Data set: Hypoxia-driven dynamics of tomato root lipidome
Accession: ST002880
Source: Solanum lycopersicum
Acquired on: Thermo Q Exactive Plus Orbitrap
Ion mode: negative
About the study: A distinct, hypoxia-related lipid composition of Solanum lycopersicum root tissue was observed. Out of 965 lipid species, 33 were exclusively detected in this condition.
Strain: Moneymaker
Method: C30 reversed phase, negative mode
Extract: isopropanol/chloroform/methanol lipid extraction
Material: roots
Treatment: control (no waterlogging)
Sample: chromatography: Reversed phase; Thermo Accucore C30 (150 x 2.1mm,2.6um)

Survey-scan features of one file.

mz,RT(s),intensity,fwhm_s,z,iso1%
133.9223,1420,2.4e5,20,-,-
433.3686,1420,2.2e5,20,1,29
248.9602,1420,1.9e5,8,1,5
114.9327,1420,1.7e5,12,-,-
100.9245,1420,1.5e5,13,1,8
130.9277,1420,1.2e5,13,-,-
294.9503,1420,8.2e4,8,-,-
726.6619,1420,7.0e4,6,1,43
271.0160,1421,1.1e5,10,-,-
197.9624,1421,8.2e4,9,-,-
112.9444,1422,1.1e5,3,-,-
112.9800,1422,1.5e5,5,-,-
997.7477,1423,7.7e4,8,1,57
852.6393,1423,5.8e4,6,1,66
112.9804,1425,1.1e5,6,-,-
738.6620,1425,1.9e5,9,1,58
113.0232,1425,1.4e5,4,-,-
112.9444,1427,6.7e4,2,-,-
158.9770,1430,6.1e4,6,-,-
113.0227,1432,1.5e5,8,-,-
146.9223,1434,1.6e5,22,-,-
127.0387,1435,5.5e4,15,-,-
112.9445,1437,1.3e5,5,-,-
239.0594,1437,6.7e4,7,-,-
942.7167,1439,1.6e5,12,-,-
663.5724,1439,7.5e4,22,-,-
271.0160,1440,2.4e5,21,-,-
943.7204,1440,1.2e5,8,1,32
182.9877,1440,1.2e5,766,-,-
134.8934,1441,3.1e5,9,-,-
113.0231,1441,2.3e5,7,-,-
112.9800,1441,2.2e5,11,-,-
112.9444,1441,1.4e5,4,-,-
197.9624,1442,1.7e5,19,-,-
160.9781,1442,8.7e4,25,-,-
112.9787,1442,7.8e4,15,-,-
330.8568,1442,7.5e4,18,-,-
342.8548,1442,7.3e4,23,-,-
341.8573,1442,5.5e4,26,-,-
180.9722,1443,1.1e5,24,-,-
